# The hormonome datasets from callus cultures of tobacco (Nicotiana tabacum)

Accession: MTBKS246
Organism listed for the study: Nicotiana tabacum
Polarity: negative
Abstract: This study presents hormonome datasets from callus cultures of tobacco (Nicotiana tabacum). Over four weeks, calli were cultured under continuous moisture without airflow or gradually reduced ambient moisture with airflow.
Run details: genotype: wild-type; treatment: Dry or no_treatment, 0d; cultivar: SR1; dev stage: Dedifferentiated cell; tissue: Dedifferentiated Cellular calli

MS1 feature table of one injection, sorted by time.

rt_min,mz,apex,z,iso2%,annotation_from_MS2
6.07,291.135,5.5e4,-,-,
6.09,289.180,2.0e3,-,-,
6.10,289.050,3.7e3,-,-,
6.12,289.112,3.0e3,-,-,
6.14,291.182,1.3e5,-,-,
6.17,289.083,3.9e4,-,-,
6.18,289.103,8.5e3,-,-,
6.20,289.047,8.4e3,-,-,
6.21,291.196,1.4e3,-,-,
6.22,290.988,1.5e3,-,-,
6.26,289.139,5.7e3,-,-,
6.27,289.075,1.9e4,-,-,
6.28,291.072,2.7e3,-,-,
6.29,289.051,5.5e3,-,-,
6.35,291.054,9.5e3,-,-,
6.36,289.112,3.9e3,-,-,
6.38,290.988,2.3e3,-,-,
6.40,291.181,1.1e4,-,-,
6.40,289.157,1.3e4,-,-,
6.40,289.036,2.7e3,-,-,
6.41,289.061,6.1e3,-,-,
6.43,291.145,3.8e4,-,-,
6.44,289.140,1.4e3,-,-,
6.46,291.091,9.6e4,-,-,
6.50,291.127,8.3e3,-,-,
6.50,290.988,1.8e3,-,-,
6.50,289.120,5.3e5,-,-,
6.52,289.129,1.9e5,-,-,
6.52,291.171,1.1e4,-,-,
6.53,289.166,8.6e5,-,-,
6.56,289.051,2.0e5,-,-,
6.57,291.135,3.8e7,-,-,
6.58,289.153,2.9e3,-,-,
6.61,289.141,2.2e3,-,-,
6.66,289.075,1.6e4,-,-,
6.68,291.109,1.9e4,-,-,
6.69,291.171,9.8e3,-,-,
6.69,289.130,3.2e5,-,-,
6.71,291.009,1.4e3,-,-,
6.73,289.093,5.4e4,-,-,
6.74,291.099,5.8e4,-,-,
6.76,291.181,2.9e4,-,-,
6.79,291.160,2.4e3,-,-,
6.80,289.039,3.6e3,-,-,
6.86,289.120,2.1e4,-,-,
6.88,289.002,4.6e3,-,-,
6.88,291.096,7.2e5,-,-,
6.88,291.068,9.1e4,-,-,
6.89,289.075,2.0e4,-,-,
6.89,289.112,2.6e3,-,-,
6.90,289.157,5.3e3,-,-,
6.93,291.109,3.2e4,-,-,
6.96,291.145,4.9e4,-,-,
6.96,289.104,6.6e3,-,-,
6.98,289.037,2.0e3,-,-,
7.00,289.157,2.5e3,-,-,
7.00,291.181,5.2e4,-,-,
7.01,289.112,1.4e3,-,-,
7.07,291.072,4.1e3,-,-,
7.07,289.075,3.7e4,-,-,
7.10,291.135,4.8e5,-,-,
7.12,289.092,4.3e4,-,-,
7.14,291.145,1.0e5,-,-,
7.15,291.099,9.8e4,-,-,
7.16,291.091,1.4e5,-,-,
7.18,289.166,2.7e5,-,-,
7.21,291.160,2.1e3,-,-,
7.21,291.009,2.1e3,-,-,
7.24,289.012,9.6e3,-,-,
7.29,289.148,1.2e3,-,-,
7.30,291.099,7.3e4,-,-,
7.32,289.072,4.4e3,-,-,
7.33,289.102,6.8e3,-,-,
7.34,289.062,1.4e4,-,-,
7.34,290.988,1.6e3,-,-,
7.35,291.128,1.2e4,-,-,
7.36,289.083,9.2e4,-,-,
7.38,289.120,2.0e5,-,-,
7.39,289.093,9.6e4,-,-,
7.42,291.160,2.0e3,-,-,
7.45,291.052,7.3e3,-,-,
7.47,289.166,4.3e5,-,-,
7.48,289.129,3.1e5,-,-,
7.48,291.091,1.3e5,-,-,
7.49,291.063,1.8e4,-,-,
7.52,137.044,1.6e3,-,-,
7.53,140.986,3.3e4,-,-,
7.53,137.049,1.0e4,-,-,
7.53,137.061,6.1e3,-,-,
7.53,141.017,3.9e4,-,-,
7.54,137.052,7.4e3,-,-,
7.55,136.991,2.0e3,-,-,
7.56,141.056,2.8e4,-,-,
7.56,141.092,1.2e4,-,-,
7.60,141.002,7.3e2,-,-,
7.62,141.046,6.0e2,-,-,
7.67,137.020,3.6e4,-,-,
7.70,141.031,3.5e3,-,-,
7.70,141.047,6.8e2,-,-,
7.74,136.999,1.4e3,-,-,
7.75,137.097,1.1e3,-,-,
7.79,137.020,3.9e3,-,-,
7.81,141.050,2.0e4,-,-,
7.83,137.036,2.9e3,-,-,
7.84,141.031,3.3e3,-,-,
7.85,137.024,2.2e5,-,-,
7.88,140.986,3.2e4,-,-,
7.88,141.092,1.4e4,-,-,
7.88,137.036,2.6e3,-,-,
7.89,137.061,1.1e4,-,-,
7.89,137.021,2.4e3,-,-,
7.89,137.004,1.6e3,-,-,
7.92,137.036,2.3e3,-,-,
7.96,141.031,3.1e3,-,-,
7.97,141.043,1.9e3,-,-,
7.98,136.974,1.4e3,-,-,
7.99,141.044,4.1e3,-,-,
7.99,137.020,2.4e3,-,-,
7.99,137.044,7.7e2,-,-,
8.00,141.044,5.9e3,-,-,
8.03,141.050,1.0e6,-,-,
8.04,137.097,5.2e2,-,-,
8.05,137.019,1.7e3,-,-,
8.06,137.035,2.9e3,-,-,
8.07,137.039,4.9e2,-,-,
8.08,141.031,3.4e3,-,-,
8.10,141.031,3.5e3,-,-,
8.11,137.024,4.3e5,-,-,
8.13,137.020,3.2e3,-,-,
8.15,137.043,1.2e3,-,-,
8.17,137.019,2.1e3,-,-,
8.18,137.035,2.4e3,-,-,
8.18,137.044,1.0e3,-,-,
8.20,141.046,6.6e2,-,-,
8.23,137.004,1.3e3,-,-,
8.24,140.986,3.4e4,-,-,
8.24,137.061,4.5e3,-,-,
8.24,137.030,1.3e3,-,-,
8.27,140.986,2.9e4,-,-,
8.29,137.097,1.1e4,-,-,
8.29,136.991,2.7e3,-,-,
8.32,141.092,1.1e4,-,-,
8.38,136.999,1.3e3,-,-,
8.38,141.056,1.3e4,-,-,
8.38,137.029,7.4e2,-,-,
8.40,140.986,3.4e4,-,-,
8.40,137.030,6.8e2,-,-,
8.43,141.031,3.6e3,-,-,
8.47,137.052,2.4e3,-,-,
8.48,137.049,2.6e3,-,-,
8.53,137.097,2.7e3,-,-,
8.54,137.036,3.4e3,-,-,
8.56,140.986,3.4e4,-,-,
8.58,137.061,2.8e3,-,-,
8.60,140.986,3.5e4,-,-,
8.61,137.044,1.8e3,-,-,
8.62,141.092,1.9e4,-,-,
8.66,137.004,1.4e3,-,-,
8.67,141.056,8.2e3,-,-,
8.73,347.161,9.0e4,-,-,
8.73,349.025,8.3e4,-,-,
8.74,347.135,6.4e4,-,-,
8.74,349.114,6.8e4,-,-,
8.75,347.089,1.0e5,-,-,
8.77,349.049,1.3e3,-,-,
8.78,347.148,1.4e4,-,-,
8.80,348.999,2.3e3,-,-,
8.80,347.180,7.0e3,-,-,
8.82,349.187,3.5e5,-,-,
8.84,347.194,3.7e3,-,-,
8.87,349.057,1.3e4,-,-,
8.87,349.014,6.9e3,-,-,
8.87,347.102,1.9e5,-,-,
8.89,347.172,7.4e5,-,-,
8.89,349.151,2.9e5,-,-,
8.91,347.115,1.3e5,-,-,
8.95,347.145,6.5e3,-,-,
8.98,349.050,8.0e3,-,-,
8.98,347.126,2.3e5,-,-,
9.00,349.105,3.8e4,-,-,
9.01,347.102,2.0e5,-,-,
9.06,349.163,2.1e6,-,-,
9.06,347.114,8.7e4,-,-,
9.09,347.162,8.9e4,-,-,
9.14,349.223,3.4e3,-,-,
9.15,349.041,1.7e3,-,-,
9.16,349.058,2.8e3,-,-,
9.22,349.094,1.5e6,-,-,
9.22,349.187,2.7e5,-,-,
9.22,347.041,2.5e3,-,-,
9.26,347.106,1.7e4,-,-,
9.29,349.114,9.3e3,-,-,
9.30,349.177,1.2e4,-,-,
9.30,347.172,4.3e5,-,-,
9.34,349.223,3.3e3,-,-,
9.35,347.161,2.0e4,-,-,
9.35,349.162,3.4e3,-,-,
9.41,347.125,5.1e6,-,-,
9.42,349.131,1.4e5,-,-,
9.42,349.141,3.3e4,-,-,
9.54,179.108,2.6e3,-,-,
9.54,179.083,1.2e3,-,-,
9.59,179.072,6.3e4,-,-,
9.60,174.041,1.8e3,-,-,
9.65,174.085,4.8e3,-,-,
9.65,179.088,1.9e4,-,-,
9.71,179.119,8.6e3,-,-,
9.74,179.091,2.8e3,-,-,
9.76,174.056,8.0e3,-,-,
9.77,179.046,1.9e3,-,-,
9.82,179.002,1.4e3,-,-,
9.85,174.085,1.1e5,-,-,
9.86,179.047,2.0e3,-,-,
9.87,174.041,1.2e3,-,-,
9.88,179.054,1.5e4,-,-,
9.88,174.122,6.9e3,-,-,
9.92,179.014,3.9e4,-,-,
9.94,174.096,1.4e3,-,-,
9.96,178.978,3.0e4,-,-,
10.00,179.047,1.5e3,-,-,
10.03,173.986,1.5e3,-,-,
10.08,179.035,2.3e5,-,-,
10.10,174.041,1.5e3,-,-,
10.11,179.048,9.0e4,-,-,
10.14,174.085,1.6e4,-,-,
10.16,179.010,9.6e3,-,-,
10.17,178.994,3.6e3,-,-,
10.19,174.049,1.5e3,-,-,
10.19,179.083,1.9e3,-,-,
10.22,179.002,8.1e3,-,-,
10.23,179.072,4.2e4,-,-,
10.27,174.093,8.0e2,-,-,
10.29,179.119,8.1e3,-,-,
10.29,179.083,1.5e3,-,-,
10.33,174.097,2.9e3,-,-,
10.37,179.046,1.4e3,-,-,
10.40,174.122,7.4e3,-,-,
10.41,173.987,5.4e3,-,-,
10.41,174.041,1.2e3,-,-,
10.43,179.002,2.0e3,-,-,
10.46,174.049,1.4e3,-,-,
10.47,179.060,5.8e3,-,-,
10.47,179.063,4.7e3,-,-,
10.54,174.056,5.6e3,-,-,
10.61,174.028,1.9e3,-,-,
10.62,179.087,5.3e5,-,-,
10.65,174.085,4.3e4,-,-,
10.65,179.046,1.9e3,-,-,
10.68,179.065,7.6e2,-,-,
10.68,174.110,2.1e3,-,-,
10.74,174.056,4.2e4,-,-,
10.78,179.108,3.2e3,-,-,
10.79,179.119,7.1e2,-,-,
10.91,179.046,2.3e3,-,-,
10.92,174.049,1.5e3,-,-,
10.94,174.041,1.7e3,-,-,
10.98,174.041,1.1e3,-,-,
11.00,174.110,1.3e3,-,-,
11.03,174.122,4.0e3,-,-,
11.05,174.020,2.8e3,-,-,
11.06,174.056,1.3e4,-,-,C10H8NO2-
11.08,179.060,2.0e3,-,-,
11.10,179.062,2.1e3,-,-,
11.11,179.046,1.9e3,-,-,
11.12,174.085,2.2e4,-,-,
11.15,173.995,5.5e2,-,-,
11.16,174.077,4.3e3,-,-,
11.16,174.049,1.6e3,-,-,
11.20,174.077,4.7e3,-,-,
11.20,178.978,2.3e4,-,-,
11.20,179.014,1.6e4,-,-,
11.23,179.071,4.6e5,-,-,
11.26,179.081,1.9e3,-,-,
11.30,179.045,2.1e3,-,-,
11.32,174.122,2.4e4,-,-,
11.41,179.035,1.1e6,-,-,
11.45,179.065,1.2e3,-,-,
11.53,269.077,1.5e5,-,-,
11.57,263.041,1.4e3,-,-,
11.60,269.067,4.1e3,-,-,
11.63,269.176,2.1e3,-,-,
11.64,263.056,2.2e4,-,-,
11.70,269.046,2.4e3,-,-,
11.72,269.082,2.3e3,-,-,
11.72,269.249,1.9e3,-,-,
11.72,269.005,1.2e3,-,-,
11.72,263.092,2.9e4,-,-,
11.74,269.139,1.2e5,-,-,
11.76,263.112,4.6e3,-,-,
11.76,263.035,3.4e3,-,-,
11.79,269.058,1.5e3,-,-,
11.79,263.069,2.1e3,-,-,
11.80,263.140,4.3e3,-,-,
11.81,269.076,7.8e3,-,-,
11.82,263.150,1.3e4,-,-,
11.82,263.041,1.9e3,-,-,
11.82,269.059,1.6e3,-,-,
11.83,269.151,1.8e3,-,-,
11.86,269.114,1.3e3,-,-,
11.89,269.067,2.1e3,-,-,
11.90,269.044,1.3e3,-,-,
11.93,263.042,1.5e3,-,-,
11.93,269.139,1.7e5,-,-,
11.95,262.993,1.3e3,-,-,
11.99,269.049,1.6e3,-,-,
12.00,269.124,1.1e3,-,-,
12.00,262.993,2.1e3,-,-,
12.03,269.077,1.7e5,-,-,
12.06,269.005,1.2e3,-,-,
12.07,263.150,1.7e4,-,-,
12.08,269.167,5.7e3,-,-,
12.09,269.123,1.5e3,-,-,
12.14,269.093,2.3e4,-,-,
12.14,269.115,5.4e3,-,-,
12.15,263.129,9.5e4,-,-,
12.18,263.035,1.7e3,-,-,
12.20,269.103,2.2e5,-,-,
12.24,269.049,2.8e3,-,-,
12.27,269.088,5.8e3,-,-,
12.27,263.104,9.3e3,-,-,
12.28,269.176,2.1e4,-,-,
12.31,269.124,3.4e3,-,-,
12.34,263.150,7.4e5,-,-,
12.37,269.139,3.1e5,-,-,
12.40,269.093,7.9e4,-,-,
12.41,263.035,1.7e3,-,-,
12.41,263.104,8.6e3,-,-,
12.43,269.046,4.7e3,-,-,
12.44,269.249,1.4e3,-,-,
12.46,262.976,2.5e3,-,-,
12.50,263.140,3.5e3,-,-,
12.50,269.150,2.0e4,-,-,
12.50,263.041,2.2e3,-,-,
12.50,263.165,2.1e3,-,-,
12.51,262.993,1.4e3,-,-,
12.53,269.067,2.3e3,-,-,
12.53,263.069,1.6e3,-,-,
12.54,269.059,1.9e3,-,-,
12.56,269.115,1.8e3,-,-,
12.61,269.115,1.4e3,-,-,
12.61,263.092,1.0e5,-,-,
12.64,269.078,3.0e3,-,-,
12.64,262.993,1.5e3,-,-,
12.65,269.249,1.8e3,-,-,
12.68,269.059,2.5e3,-,-,
12.68,269.130,1.9e3,-,-,
12.69,263.069,3.3e3,-,-,
12.71,269.150,6.7e3,-,-,
12.74,263.140,1.3e3,-,-,
12.75,263.035,1.6e3,-,-,
12.75,263.165,1.0e3,-,-,
12.75,269.103,6.5e4,-,-,
12.76,269.094,8.4e3,-,-,
12.78,269.046,2.3e3,-,-,
12.79,262.976,1.3e3,-,-,
12.83,269.166,9.9e2,-,-,
12.86,269.249,1.7e3,-,-,
12.88,263.129,4.8e4,-,-,
12.91,269.176,1.4e4,-,-,
12.93,263.077,5.8e4,-,-,
12.96,269.130,5.9e4,-,-,
12.98,269.103,4.6e4,-,-,
12.98,263.165,2.1e4,-,-,
13.01,269.212,6.0e3,-,-,
13.02,269.077,1.9e3,-,-,
13.04,269.115,2.5e3,-,-,
13.06,263.069,1.6e3,-,-,
13.07,269.166,9.9e5,-,-,
13.07,262.993,1.6e3,-,-,
13.08,262.976,1.4e3,-,-,
13.13,263.129,7.6e5,-,-,
13.15,269.078,3.5e3,-,-,
13.15,262.992,1.3e3,-,-,
13.16,269.025,3.1e3,-,-,
13.18,263.025,3.4e3,-,-,
13.20,269.139,2.2e5,-,-,
13.24,263.069,1.8e3,-,-,
13.24,263.165,1.8e3,-,-,
13.25,262.976,1.3e3,-,-,
13.30,268.999,4.6e4,-,-,
13.36,263.140,9.3e2,-,-,
13.37,269.077,1.9e3,-,-,
13.37,269.249,1.5e3,-,-,
13.39,269.114,2.0e4,-,-,
13.42,262.993,1.5e3,-,-,
13.42,269.176,2.9e4,-,-,
13.44,262.976,9.5e2,-,-,
13.50,262.993,1.4e3,-,-,
13.50,269.249,1.4e3,-,-,
13.54,268.999,2.0e4,-,-,
13.56,263.077,3.6e4,-,-,
13.57,269.082,4.4e3,-,-,
13.58,269.151,2.9e3,-,-,
13.59,262.993,1.3e3,-,-,
13.61,269.006,1.1e3,-,-,
13.64,263.113,2.6e3,-,-,
13.65,263.056,5.5e3,-,-,
13.66,269.114,1.4e4,-,-,
13.69,263.105,5.5e3,-,-,
13.69,263.069,2.2e3,-,-,
